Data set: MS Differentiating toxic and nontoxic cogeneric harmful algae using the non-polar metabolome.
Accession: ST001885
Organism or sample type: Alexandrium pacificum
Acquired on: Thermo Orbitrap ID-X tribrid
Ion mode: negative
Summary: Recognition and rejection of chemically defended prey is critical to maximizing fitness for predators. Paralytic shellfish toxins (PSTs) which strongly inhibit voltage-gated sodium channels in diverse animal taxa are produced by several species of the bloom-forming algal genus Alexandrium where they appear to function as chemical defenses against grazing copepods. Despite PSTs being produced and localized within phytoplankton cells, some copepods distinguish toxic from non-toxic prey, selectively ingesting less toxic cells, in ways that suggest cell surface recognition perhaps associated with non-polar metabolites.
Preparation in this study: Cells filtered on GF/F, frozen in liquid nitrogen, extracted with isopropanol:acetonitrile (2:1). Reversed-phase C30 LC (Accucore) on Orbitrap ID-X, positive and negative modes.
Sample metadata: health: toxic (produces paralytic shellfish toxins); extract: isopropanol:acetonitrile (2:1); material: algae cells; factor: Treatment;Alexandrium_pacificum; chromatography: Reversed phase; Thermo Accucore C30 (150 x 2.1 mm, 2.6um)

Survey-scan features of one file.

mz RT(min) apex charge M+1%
1096.853 7.37 1.2e5 1 69
1409.943 7.37 1.2e5 1 120
1537.167 7.38 2.1e5 1 92
1011.772 7.39 1.4e5 1 54
1563.181 7.39 1.1e5 1 100
1523.055 7.40 2.5e5 1 94
1359.928 7.40 1.3e5 1 82
1407.961 7.41 1.3e5 1 86
1485.975 7.42 3.2e5 1 101
231.932 7.45 1.1e5 - -
1108.854 7.46 1.2e5 1 56
1453.931 7.49 4.6e5 1 90
1588.084 7.49 1.7e5 1 94
801.807 7.49 1.1e5 - -
880.740 7.53 3.2e5 1 67
158.975 7.54 1.4e5 - -
1488.054 7.55 2.3e5 1 70
950.433 7.55 1.7e5 1 51
1514.069 7.57 2.0e5 1 95
248.961 7.62 4.4e5 - -
1385.976 7.62 1.6e5 1 108
1564.086 7.62 1.1e5 1 103
1477.145 7.62 3.1e5 1 106
1503.161 7.62 1.7e5 1 90
906.778 7.63 1.3e5 1 56
1540.085 7.66 1.7e5 1 118
1502.069 7.66 1.6e5 1 76
1462.008 7.66 1.2e5 1 70
1481.963 7.70 2.4e5 1 108
1616.116 7.70 1.5e5 1 104
1439.991 7.71 6.8e5 1 104
1019.845 7.71 1.9e5 1 62
945.720 7.73 1.3e5 1 41
995.735 7.75 2.0e5 1 69
1516.085 7.80 5.9e5 1 89
1542.102 7.80 1.3e5 - -
1543.104 7.83 1.5e5 1 62
384.935 7.85 1.2e5 - -
158.975 7.87 1.2e5 - -
291.008 7.88 1.6e5 - -
1530.101 7.92 1.3e5 1 89
1618.153 7.94 1.2e5 1 127
747.609 7.96 1.7e5 1 51
1516.055 7.99 1.9e5 1 117
1391.011 8.01 1.3e5 - -
1363.992 8.02 1.8e5 1 91
1390.008 8.03 1.3e5 - -
1644.170 8.04 3.2e5 1 122
1544.116 8.05 1.4e5 1 101
174.956 8.15 1.2e5 - -
384.935 8.21 1.7e5 - -
452.923 8.21 1.4e5 - -
345.104 8.28 3.6e5 - -
949.751 8.28 1.8e5 1 67
180.973 8.28 3.4e5 - -
257.052 8.28 2.2e5 - -
341.004 8.28 1.8e5 - -
479.091 8.28 1.3e5 - -
419.032 8.32 1.2e5 - -
452.923 8.40 3.0e5 - -
520.911 8.40 1.5e5 - -
943.761 8.51 6.0e5 1 68
323.013 8.74 1.4e5 - -
455.014 8.74 1.4e5 - -
358.994 8.76 1.3e5 - -
588.897 8.76 1.2e5 - -
520.911 8.77 1.9e5 - -
384.935 8.80 3.8e5 - -
452.923 8.80 4.4e5 - -
316.948 8.83 4.3e5 - -
452.923 8.99 4.4e5 1 11
442.894 9.02 1.5e5 - -
510.882 9.02 1.2e5 - -
408.992 9.03 1.1e5 - -
520.911 9.04 2.9e5 - -
588.897 9.04 2.0e5 - -
158.975 9.05 1.6e5 - -
537.018 9.05 1.1e5 - -
374.906 9.06 1.2e5 - -
276.992 9.09 1.2e5 - -
391.001 9.16 1.8e5 - -
376.985 9.18 1.2e5 - -
306.919 9.19 1.1e5 - -
423.007 9.38 1.6e5 - -
405.017 9.41 1.7e5 - -
341.145 9.41 1.2e5 - -
259.002 9.61 1.5e5 - -
373.010 9.62 1.9e5 - -
583.038 9.62 1.1e5 - -
332.998 9.63 1.1e5 - -
387.026 9.66 1.2e5 - -
465.018 9.67 1.2e5 - -
593.082 9.68 2.2e5 - -
551.037 9.69 2.0e5 - -
579.027 9.69 1.2e5 - -
505.011 9.70 1.4e5 - -
551.037 9.82 1.3e5 - -
355.019 9.86 1.6e5 - -
519.027 9.87 1.5e5 - -
569.022 9.89 1.3e5 - -
437.023 9.92 1.5e5 - -
487.020 9.93 1.6e5 - -
601.029 9.94 1.1e5 - -
469.030 9.95 1.5e5 - -
204.989 9.96 1.2e5 - -
192.989 9.96 1.3e5 - -
440.998 9.97 1.2e5 - -
547.022 10.02 1.1e5 - -
435.007 10.03 1.1e5 - -
473.005 10.24 1.2e5 - -
568.839 10.80 1.2e5 - -
512.879 10.91 1.3e5 - -
580.865 10.96 1.2e5 - -
444.891 11.03 1.1e5 - -
636.827 11.10 1.5e5 - -
578.868 11.27 3.5e5 1 11
704.815 11.30 1.5e5 - -
374.906 11.31 1.9e5 - -
850.819 11.32 2.2e5 - -
648.853 11.42 1.3e5 - -
716.841 11.48 1.2e5 - -
306.919 11.48 1.8e5 - -
772.802 11.50 1.5e5 - -
782.831 11.51 3.2e5 - -
442.894 11.51 2.8e5 - -
510.882 11.52 3.1e5 - -
714.844 11.57 3.4e5 - -
840.790 11.64 1.2e5 - -
646.856 11.67 3.4e5 - -
918.806 11.70 1.9e5 - -
923.821 11.70 1.1e5 - -
986.794 11.71 1.5e5 - -
423.007 11.72 1.4e5 - -
341.004 11.73 2.3e5 - -
844.595 11.73 2.3e5 - -
291.008 11.73 2.2e5 - -
355.019 11.73 1.9e5 - -
405.017 11.73 1.8e5 - -
345.104 11.73 1.8e5 - -
323.013 11.73 1.5e5 - -
308.998 11.73 1.4e5 - -
250.995 11.73 1.3e5 - -
276.992 11.73 1.3e5 - -
469.030 11.73 1.3e5 - -
419.032 11.73 1.3e5 - -
283.001 11.73 1.2e5 - -
501.036 11.73 1.2e5 - -
451.039 11.73 1.2e5 - -
451.002 11.73 1.1e5 - -
180.973 11.73 2.7e5 - -
928.835 11.74 6.3e5 1 17
1064.810 11.74 2.9e5 1 31
996.823 11.75 4.8e5 1 17
1132.798 11.75 2.8e5 1 22
826.854 11.75 2.5e5 - -
758.866 11.75 2.5e5 - -
894.842 11.75 2.4e5 - -
690.879 11.75 2.4e5 - -
962.829 11.75 1.6e5 - -
1268.773 11.75 1.1e5 - -
1200.785 11.76 2.2e5 - -
1098.804 11.76 2.0e5 - -
1030.817 11.76 1.9e5 - -
1166.792 11.77 1.2e5 - -
827.356 11.77 1.1e5 - -
158.978 11.82 1.6e5 - -
362.940 11.82 1.2e5 - -
174.956 11.82 1.2e5 - -
844.595 11.89 3.0e5 1 52
765.483 11.89 1.6e5 1 41
975.533 11.89 1.4e5 1 64
534.366 11.89 1.2e5 1 33
1003.564 11.89 1.1e5 1 57
195.811 11.97 6.1e5 - -
255.823 11.97 3.6e5 - -
257.820 11.97 3.4e5 - -
162.839 11.97 2.7e5 - -
160.842 11.97 2.6e5 - -
207.837 11.97 2.2e5 - -
205.840 11.97 2.2e5 - -
165.837 11.97 1.7e5 - -
163.840 11.97 1.6e5 - -
168.836 11.97 1.5e5 - -
219.846 11.97 1.5e5 - -
299.866 11.97 1.1e5 - -
